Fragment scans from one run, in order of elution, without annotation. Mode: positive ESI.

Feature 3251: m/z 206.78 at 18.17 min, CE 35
1) 89.07/23
2) 101.05/2
3) 133.05/47
4) 145.04/30
5) 151.14/100
6) 188.10/3
7) 189.00/3

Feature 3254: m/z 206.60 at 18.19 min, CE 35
1) 89.10/23
2) 101.02/3
3) 133.13/47
4) 145.00/31
5) 151.04/100
6) 177.08/2
7) 188.07/4
8) 189.08/2

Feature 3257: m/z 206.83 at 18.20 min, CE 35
1) 89.07/24
2) 100.98/3
3) 106.98/2
4) 133.06/51
5) 145.06/36
6) 151.11/100
7) 188.15/4
8) 189.07/2

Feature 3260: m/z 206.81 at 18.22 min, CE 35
1) 88.96/24
2) 133.07/48
3) 145.05/32
4) 151.12/100
5) 188.17/3
6) 189.15/3

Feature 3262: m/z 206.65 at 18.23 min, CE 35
1) 89.08/23
2) 133.03/50
3) 145.13/31
4) 151.10/100
5) 188.11/5
6) 189.04/3

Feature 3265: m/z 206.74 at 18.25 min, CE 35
1) 89.04/27
2) 133.10/49
3) 145.13/32
4) 151.04/100
5) 188.03/3
6) 189.11/3

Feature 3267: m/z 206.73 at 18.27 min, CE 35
1) 88.99/26
2) 133.08/50
3) 145.08/35
4) 151.01/100
5) 188.06/3
6) 189.14/3

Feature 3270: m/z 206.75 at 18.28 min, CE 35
1) 89.07/28
2) 133.05/54
3) 145.06/34
4) 151.02/100
5) 188.09/3
6) 189.05/3

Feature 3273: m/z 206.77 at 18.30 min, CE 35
1) 88.97/25
2) 133.03/50
3) 145.08/29
4) 151.00/100
5) 188.09/3
6) 189.04/3

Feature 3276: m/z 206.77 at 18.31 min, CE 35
1) 89.05/27
2) 133.06/54
3) 145.12/38
4) 151.04/100
5) 188.04/3
6) 189.01/3

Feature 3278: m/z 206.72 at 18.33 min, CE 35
1) 89.07/27
2) 107.00/3
3) 133.15/59
4) 145.15/33
5) 151.00/100
6) 188.06/3
7) 189.02/2

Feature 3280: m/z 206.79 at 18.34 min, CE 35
1) 88.95/23
2) 132.59/2
3) 133.20/48
4) 145.04/30
5) 151.12/100
6) 188.04/3
7) 189.10/4

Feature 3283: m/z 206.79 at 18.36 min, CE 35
1) 88.98/24
2) 133.11/52
3) 145.17/33
4) 151.05/100
5) 188.06/3
6) 189.10/4

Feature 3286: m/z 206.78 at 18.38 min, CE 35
1) 88.99/26
2) 100.96/2
3) 133.12/52
4) 145.04/31
5) 151.01/100
6) 188.01/3
7) 189.07/4

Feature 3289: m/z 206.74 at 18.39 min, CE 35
1) 88.99/23
2) 133.03/53
3) 145.14/30
4) 151.05/100
5) 189.01/4

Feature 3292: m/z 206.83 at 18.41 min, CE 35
1) 89.05/24
2) 101.08/2
3) 133.07/55
4) 145.13/33
5) 151.01/100
6) 165.08/2
7) 189.13/5

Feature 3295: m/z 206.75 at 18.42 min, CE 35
1) 89.04/26
2) 101.09/2
3) 133.05/55
4) 145.06/33
5) 151.00/100
6) 188.30/2
7) 189.14/4

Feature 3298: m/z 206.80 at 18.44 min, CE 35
1) 88.98/25
2) 133.07/55
3) 145.10/33
4) 151.05/100
5) 189.00/5

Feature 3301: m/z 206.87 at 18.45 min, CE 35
1) 89.00/26
2) 101.04/2
3) 133.10/54
4) 145.14/32
5) 151.02/100
6) 163.13/2
7) 188.30/2
8) 189.06/4

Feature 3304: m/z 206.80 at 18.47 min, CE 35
1) 88.99/25
2) 133.13/55
3) 145.13/34
4) 151.08/100
5) 189.05/4

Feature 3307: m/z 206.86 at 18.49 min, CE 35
1) 89.09/25
2) 101.12/3
3) 133.08/47
4) 145.05/32
5) 151.01/100
6) 188.22/3
7) 189.13/4

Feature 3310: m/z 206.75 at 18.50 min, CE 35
1) 89.01/22
2) 101.05/2
3) 133.17/55
4) 145.15/29
5) 151.10/100
6) 189.20/5

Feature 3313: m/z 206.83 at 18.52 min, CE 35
1) 89.01/23
2) 101.10/2
3) 133.06/50
4) 145.10/31
5) 151.06/100
6) 163.11/3
7) 188.20/2
8) 189.04/5

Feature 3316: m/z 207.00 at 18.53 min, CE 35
1) 89.02/23
2) 107.00/2
3) 133.00/48
4) 134.07/2
5) 145.07/30
6) 151.04/100
7) 188.95/3

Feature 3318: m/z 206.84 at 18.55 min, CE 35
1) 89.00/22
2) 133.05/53
3) 145.11/32
4) 151.11/100
5) 189.02/4

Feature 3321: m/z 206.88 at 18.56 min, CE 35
1) 89.00/27
2) 101.07/2
3) 133.13/51
4) 145.03/31
5) 151.15/100
6) 188.18/3
7) 189.05/3

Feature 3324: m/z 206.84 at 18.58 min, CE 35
1) 89.10/23
2) 133.14/53
3) 145.05/32
4) 151.09/100
5) 188.15/2
6) 189.01/3

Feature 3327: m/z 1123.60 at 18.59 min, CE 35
1) 863.47/2
2) 864.38/2
3) 994.60/7
4) 995.61/5
5) 1037.70/3
6) 1065.61/100
7) 1066.66/62
8) 1067.64/17
9) 1095.56/4
10) 1105.62/22
11) 1106.63/15
12) 1107.65/6

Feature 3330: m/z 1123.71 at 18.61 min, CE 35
1) 863.44/3
2) 994.65/9
3) 995.63/5
4) 1037.62/4
5) 1038.64/2
6) 1065.64/100
7) 1066.64/56
8) 1067.59/20
9) 1095.67/3
10) 1096.66/2
11) 1105.66/22
12) 1106.71/15
13) 1107.69/5

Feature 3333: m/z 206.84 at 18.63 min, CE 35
1) 89.00/25
2) 133.03/45
3) 145.10/31
4) 151.03/100
5) 188.09/3
6) 189.12/4

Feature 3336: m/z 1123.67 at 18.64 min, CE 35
1) 863.62/3
2) 898.80/3
3) 994.63/8
4) 995.58/5
5) 1037.57/5
6) 1038.57/2
7) 1065.61/100
8) 1066.60/69
9) 1067.58/19
10) 1095.63/4
11) 1096.64/2
12) 1105.69/25
13) 1106.73/17
14) 1107.74/6

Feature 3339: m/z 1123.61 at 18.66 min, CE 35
1) 994.57/8
2) 995.60/4
3) 1037.61/3
4) 1038.63/3
5) 1065.64/100
6) 1066.66/58
7) 1067.74/16
8) 1095.69/4
9) 1105.63/21
10) 1106.67/16
11) 1107.78/5

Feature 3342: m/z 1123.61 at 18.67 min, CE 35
1) 994.56/7
2) 995.60/5
3) 1037.72/3
4) 1038.72/4
5) 1065.61/100
6) 1066.63/59
7) 1067.67/18
8) 1095.56/4
9) 1096.74/2
10) 1105.60/23
11) 1106.70/13
12) 1107.65/4

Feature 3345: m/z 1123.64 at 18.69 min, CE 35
1) 863.49/3
2) 898.65/2
3) 994.53/7
4) 995.56/4
5) 1037.59/4
6) 1038.67/2
7) 1065.58/100
8) 1066.64/64
9) 1067.66/17
10) 1095.71/4
11) 1105.61/24
12) 1106.64/16
13) 1107.66/7

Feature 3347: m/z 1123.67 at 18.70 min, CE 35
1) 863.53/2
2) 994.59/7
3) 995.55/4
4) 1037.67/3
5) 1038.65/2
6) 1065.62/100
7) 1066.62/60
8) 1067.66/16
9) 1095.59/3
10) 1096.66/2
11) 1105.64/24
12) 1106.66/15
13) 1107.71/5

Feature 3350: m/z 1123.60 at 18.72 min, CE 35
1) 863.47/3
2) 864.59/2
3) 994.58/7
4) 995.59/5
5) 1037.66/3
6) 1038.63/3
7) 1065.65/100
8) 1066.64/58
9) 1067.69/19
10) 1095.62/4
11) 1105.71/26
12) 1106.67/17
13) 1107.73/5

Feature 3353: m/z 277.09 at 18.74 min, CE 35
1) 140.06/2
2) 145.10/2
3) 162.86/10
4) 180.04/3
5) 260.02/100
6) 261.12/9

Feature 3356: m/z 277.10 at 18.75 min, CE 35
1) 140.09/2
2) 162.91/10
3) 180.16/3
4) 259.52/17
5) 260.12/100
6) 261.02/11

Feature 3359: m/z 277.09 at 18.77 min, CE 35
1) 162.92/9
2) 180.05/2
3) 259.99/100
4) 261.07/8

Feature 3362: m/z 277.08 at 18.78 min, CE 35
1) 144.98/2
2) 162.90/8
3) 180.09/2
4) 260.03/100
5) 261.09/8

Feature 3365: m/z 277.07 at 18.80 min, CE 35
1) 140.07/2
2) 162.89/7
3) 260.00/100
4) 261.06/7

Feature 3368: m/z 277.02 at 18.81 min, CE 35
1) 145.06/2
2) 163.00/8
3) 180.04/2
4) 260.01/100
5) 260.95/8

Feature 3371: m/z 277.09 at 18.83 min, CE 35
1) 140.03/2
2) 162.86/9
3) 180.08/2
4) 260.00/100
5) 261.14/9

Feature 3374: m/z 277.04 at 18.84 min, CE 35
1) 140.13/2
2) 162.85/9
3) 180.14/2
4) 259.99/100
5) 261.04/9

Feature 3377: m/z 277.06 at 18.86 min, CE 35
1) 140.07/2
2) 145.13/2
3) 162.98/7
4) 180.07/3
5) 259.98/100
6) 261.02/10

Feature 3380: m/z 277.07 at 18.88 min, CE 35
1) 140.04/2
2) 162.91/9
3) 260.02/100
4) 261.12/8

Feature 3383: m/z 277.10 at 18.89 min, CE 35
1) 162.96/9
2) 259.95/100
3) 261.10/12

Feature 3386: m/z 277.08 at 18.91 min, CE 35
1) 163.05/7
2) 180.00/2
3) 259.98/100
4) 260.96/10

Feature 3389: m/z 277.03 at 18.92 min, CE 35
1) 145.07/2
2) 162.89/8
3) 180.10/2
4) 260.02/100
5) 261.06/8

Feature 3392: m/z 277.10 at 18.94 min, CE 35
1) 163.02/8
2) 259.98/100
3) 261.10/9

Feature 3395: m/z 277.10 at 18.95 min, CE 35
1) 140.09/2
2) 162.96/9
3) 260.02/100
4) 261.05/8

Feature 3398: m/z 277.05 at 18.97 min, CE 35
1) 140.16/2
2) 162.97/7
3) 260.02/100
4) 261.09/10

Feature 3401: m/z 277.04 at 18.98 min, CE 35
1) 144.98/2
2) 162.93/9
3) 180.05/2
4) 260.01/100
5) 260.97/8

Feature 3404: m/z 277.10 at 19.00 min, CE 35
1) 145.09/2
2) 162.89/7
3) 259.99/100
4) 261.06/11

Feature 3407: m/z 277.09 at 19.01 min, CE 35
1) 145.01/2
2) 162.88/9
3) 180.16/2
4) 260.03/100
5) 261.13/10

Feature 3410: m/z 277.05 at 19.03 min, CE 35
1) 162.93/8
2) 260.05/100
3) 261.15/8

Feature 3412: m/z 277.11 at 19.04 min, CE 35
1) 140.10/2
2) 163.02/6
3) 180.02/2
4) 260.00/100
5) 260.97/9

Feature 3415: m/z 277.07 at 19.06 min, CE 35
1) 140.19/2
2) 162.96/9
3) 180.10/2
4) 259.95/100
5) 261.07/9

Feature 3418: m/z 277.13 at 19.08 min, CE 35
1) 144.97/2
2) 162.90/8
3) 180.09/2
4) 260.02/100
5) 261.04/9

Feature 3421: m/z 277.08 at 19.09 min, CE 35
1) 140.15/2
2) 162.90/8
3) 260.04/100
4) 261.08/8

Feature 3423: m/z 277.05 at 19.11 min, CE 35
1) 140.11/2
2) 145.06/2
3) 162.92/9
4) 260.01/100
5) 261.03/7

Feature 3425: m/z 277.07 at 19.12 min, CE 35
1) 163.02/8
2) 259.99/100
3) 260.99/9

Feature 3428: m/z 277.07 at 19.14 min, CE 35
1) 145.06/2
2) 162.95/7
3) 180.11/2
4) 260.01/100
5) 261.13/7

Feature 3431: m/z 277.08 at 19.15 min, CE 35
1) 162.93/8
2) 180.11/2
3) 259.98/100
4) 261.07/9

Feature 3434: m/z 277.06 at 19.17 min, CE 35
1) 140.14/2
2) 145.08/2
3) 163.05/8
4) 260.01/100
5) 261.02/9

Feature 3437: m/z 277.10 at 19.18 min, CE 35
1) 145.08/2
2) 162.94/9
3) 180.09/2
4) 260.00/100
5) 261.08/9

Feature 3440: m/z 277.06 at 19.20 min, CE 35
1) 162.97/8
2) 260.05/100
3) 261.05/8

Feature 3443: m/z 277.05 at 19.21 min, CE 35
1) 145.03/2
2) 163.00/8
3) 180.11/2
4) 259.99/100
5) 261.01/8

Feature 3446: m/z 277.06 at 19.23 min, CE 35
1) 140.00/2
2) 162.95/8
3) 180.12/2
4) 260.01/100
5) 261.01/8

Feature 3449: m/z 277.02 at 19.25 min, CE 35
1) 140.13/2
2) 144.95/2
3) 162.91/8
4) 180.09/2
5) 259.98/100
6) 261.10/9

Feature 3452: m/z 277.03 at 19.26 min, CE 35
1) 145.08/2
2) 162.94/8
3) 180.01/2
4) 259.98/100
5) 261.01/8

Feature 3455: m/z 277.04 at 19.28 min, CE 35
1) 162.92/8
2) 180.05/2
3) 259.98/100
4) 261.04/7

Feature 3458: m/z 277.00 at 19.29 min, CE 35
1) 140.10/2
2) 163.00/8
3) 180.14/2
4) 260.02/100
5) 261.01/7

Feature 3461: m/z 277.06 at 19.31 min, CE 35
1) 162.84/8
2) 180.18/2
3) 260.02/100
4) 261.12/7

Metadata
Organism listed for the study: Lotus japonicus
MS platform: LTQ-FT (Thermo Fisher Scientific)
This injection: ecotype: MG-20; tissue: flower; organism: Lotus japonicus
Dataset: Metabolic profiling of flavonoids in Lotus japonicus
Accession: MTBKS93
